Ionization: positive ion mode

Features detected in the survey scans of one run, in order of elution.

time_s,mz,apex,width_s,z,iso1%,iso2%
440,366.269,1.2e4,3,2,66,-
440,576.909,8.9e3,3,1,26,-
440,265.253,7.6e3,4,-,-,-
440,507.217,6.2e3,4,-,-,-
440,461.219,5.2e3,3,1,34,-
440,161.132,4.2e3,3,-,-,-
440,538.344,4.1e3,5,-,-,-
440,281.247,4.0e3,3,-,-,-
440,534.386,3.8e3,13,-,-,-
440,131.002,3.5e3,3,-,-,-
440,577.413,1.8e4,77,1,15,-
440,393.228,1.3e4,3,1,23,-
440,536.410,9.8e3,3,-,-,-
440,411.205,8.0e3,3,1,28,-
440,265.250,7.3e3,4,-,-,-
440,348.287,5.1e3,4,-,-,-
440,650.439,3.7e3,4,-,-,-
441,405.298,1.7e4,1,-,-,-
441,427.288,1.6e4,3,-,-,-
442,344.256,3.5e3,2,-,-,-
442,472.363,5.1e3,12,-,-,-
443,425.214,4.8e3,23,-,-,-
443,337.103,3.9e3,12,-,-,-
443,299.257,5.0e3,3,-,-,-
444,142.979,7.3e3,7,-,-,-
444,305.248,4.4e3,3,-,-,-
444,361.234,1.4e4,20,-,-,-
444,478.328,9.8e3,27,1,28,-
444,217.104,6.9e3,12,-,-,-
444,143.959,6.8e3,26,-,-,-
444,504.344,5.1e3,16,-,-,-
444,496.338,7.9e3,3,1,20,-
444,751.392,7.6e3,2,-,-,-
444,149.082,4.7e3,30,-,-,-
445,184.985,9.0e3,30,1,10,44
445,428.335,6.3e3,13,1,27,-
445,400.274,5.6e3,15,-,-,-
445,514.327,3.6e3,4,-,-,-
445,742.534,4.0e3,3,-,-,-
446,515.352,4.1e3,2,-,-,-
446,400.768,3.6e3,24,-,-,-
446,538.385,2.3e4,3,1,24,-
446,560.369,8.4e3,3,1,30,-
446,166.104,3.6e3,2,-,-,-
446,308.189,5.0e3,2,-,-,-
447,471.329,4.6e3,23,-,-,-
447,563.351,4.8e3,2,1,41,-
447,741.531,4.6e3,10,-,-,-
447,666.479,4.5e3,6,-,-,-
448,778.535,2.4e4,6,1,40,-
448,329.577,2.3e4,2,-,-,-
448,752.520,2.2e4,6,1,32,-
448,781.553,2.1e4,4,-,-,-
448,293.226,1.9e4,3,1,23,-
448,805.552,1.4e4,6,-,-,-
448,768.577,1.2e4,6,1,25,-
448,383.166,1.2e4,3,1,25,-
448,766.566,9.7e3,3,1,33,-
448,782.851,8.9e3,3,-,-,-
448,735.391,7.5e3,2,1,51,-
448,753.518,7.1e3,5,-,-,-
448,215.179,6.7e3,1,-,-,-
448,247.167,6.6e3,4,-,-,-
448,269.224,6.3e3,3,-,-,-
448,389.182,5.6e3,3,-,-,-
448,850.554,5.6e3,3,1,49,-
448,245.154,4.6e3,3,-,-,-
448,723.497,4.4e3,7,-,-,-
448,273.183,4.1e3,2,-,-,-
448,382.166,3.9e3,3,-,-,-
448,175.148,3.8e3,3,-,-,-
448,218.151,3.6e3,10,-,-,-
448,754.534,1.7e4,6,1,36,-
448,435.181,1.1e4,4,1,26,-
448,518.361,1.0e4,3,1,25,-
448,744.591,1.0e4,14,-,-,-
448,717.412,8.0e3,3,1,47,-
448,259.170,7.2e3,3,-,-,-
448,389.176,6.2e3,3,-,-,-
448,128.062,5.8e3,3,-,-,-
448,115.053,5.5e3,3,-,-,-
448,245.151,4.7e3,3,-,-,-
448,728.565,4.4e3,8,-,-,-
448,283.206,4.2e3,3,-,-,-
448,287.201,4.0e3,3,-,-,-
448,835.663,3.7e3,10,-,-,-
448,131.085,3.5e3,3,-,-,-
448,427.302,5.8e3,7,-,-,-
448,453.157,4.6e3,4,-,-,-
448,796.624,3.9e3,6,1,43,-
448,233.152,3.5e3,3,-,-,-
449,305.248,2.6e4,3,1,20,-
449,480.343,1.1e4,5,1,23,-
449,745.595,4.7e3,13,-,-,-
449,562.427,4.6e3,3,-,-,-
450,679.418,7.8e3,2,-,-,-
450,427.308,6.1e3,5,-,-,-
450,166.106,4.0e3,4,-,-,-
450,142.980,5.5e3,3,-,-,-
450,332.334,1.7e4,3,-,-,-
450,241.885,9.2e3,2,-,-,-
450,310.310,8.6e3,6,-,-,-
450,319.196,5.7e3,2,-,-,-
451,546.485,5.4e3,21,1,41,-
451,343.287,2.2e4,13,1,13,-
451,256.263,2.1e4,4,1,18,-
451,867.540,1.1e4,10,1,43,-
451,445.334,4.3e3,35,-,-,-
451,359.240,4.7e3,8,-,-,-
452,378.296,5.2e3,6,-,-,-
452,403.280,4.3e3,2,-,-,-
452,255.232,8.3e3,3,-,-,-
452,381.296,7.3e3,2,-,-,-
452,219.210,1.8e4,3,1,18,-
452,352.177,1.7e4,3,1,18,42
452,311.150,1.6e4,2,1,23,38
452,318.226,6.9e3,3,1,25,-
452,334.204,6.8e3,3,-,-,-
452,293.177,5.4e3,2,-,-,-
453,755.491,5.0e3,2,-,-,-
453,735.670,2.4e4,3,-,-,-
453,742.775,2.3e4,2,-,-,-
453,753.358,1.5e4,2,1,40,47
453,796.545,1.2e4,3,1,44,-
454,159.076,2.9e4,2,-,-,-
454,377.185,2.9e4,3,2,43,-
454,753.364,1.6e4,3,1,38,44
454,804.399,1.5e4,3,1,39,10
454,325.138,1.5e4,3,1,20,-
454,529.255,1.3e4,2,1,26,-
454,378.184,1.2e4,3,2,43,-
454,360.209,1.1e4,3,2,57,-
454,714.950,9.2e3,2,-,-,-
454,585.316,6.5e3,2,1,31,-
454,703.450,6.4e3,3,-,-,-
454,473.584,6.3e3,1,-,-,-
454,721.555,4.9e3,2,-,-,-
454,107.049,3.9e3,2,-,-,-
454,716.916,3.8e3,1,-,-,-
454,484.434,6.9e3,2,1,33,-
454,490.216,5.1e3,3,-,-,-
455,510.450,7.7e3,3,1,34,-
455,757.368,4.3e3,4,-,-,-
455,259.170,2.8e4,3,1,19,-
455,717.682,1.2e4,2,-,-,-
455,627.533,1.1e4,49,1,42,-
455,703.847,9.0e3,4,-,-,-
455,592.470,7.0e3,17,-,-,-
455,678.504,6.0e3,39,1,39,-
455,245.224,5.9e3,3,-,-,-
455,115.054,5.3e3,3,-,-,-
455,223.170,4.9e3,3,-,-,-
455,249.185,4.4e3,2,-,-,-
455,712.453,3.9e3,2,-,-,-
455,599.505,3.7e3,5,1,41,-
455,730.538,3.0e4,38,1,30,-
455,733.380,2.7e4,2,1,43,-
455,327.216,2.3e4,3,1,30,-
455,235.169,2.2e4,3,1,20,-
455,118.064,2.2e4,23,-,-,-
455,669.415,1.6e4,5,1,36,-
455,850.550,1.4e4,3,1,43,-
455,207.136,1.2e4,3,-,-,-
455,603.533,1.0e4,41,1,38,-
455,605.550,1.0e4,45,1,44,-
455,687.388,1.0e4,3,1,45,55
455,813.683,9.4e3,38,1,47,25
455,203.180,6.1e3,3,-,-,-
455,128.061,5.7e3,3,-,-,-
455,633.519,5.2e3,3,1,42,-
455,131.086,4.7e3,3,-,-,-
455,135.116,4.7e3,3,-,-,-
455,767.575,4.7e3,3,-,-,-
455,177.164,4.4e3,3,-,-,-
455,739.399,4.2e3,4,-,-,-
455,358.155,3.9e3,3,-,-,-
455,121.101,3.9e3,3,-,-,-
455,171.117,3.8e3,2,-,-,-
455,346.272,3.8e3,3,-,-,-
455,836.612,3.6e3,3,-,-,-
456,744.589,1.6e4,10,-,-,-
456,746.594,1.6e4,52,1,38,14
456,359.166,1.5e4,3,-,-,-
456,876.571,4.8e3,3,1,40,-
456,209.153,4.6e3,3,-,-,-
456,417.202,4.2e3,4,-,-,-
456,358.165,3.8e3,3,-,-,-
456,675.438,3.6e3,3,1,44,-
456,411.181,7.7e3,4,1,24,-
456,772.614,6.4e3,43,1,34,52
456,728.582,6.2e3,4,-,-,-
456,417.198,3.9e3,4,-,-,-
456,480.346,2.9e4,3,1,21,7
456,502.327,6.3e3,4,-,-,-
457,740.482,5.9e3,4,-,-,-
457,425.287,1.4e4,3,1,22,-
458,284.910,3.7e3,33,-,-,-
458,478.328,6.0e3,6,-,-,-
459,428.334,5.2e3,4,1,27,-
459,166.105,3.9e3,12,-,-,-
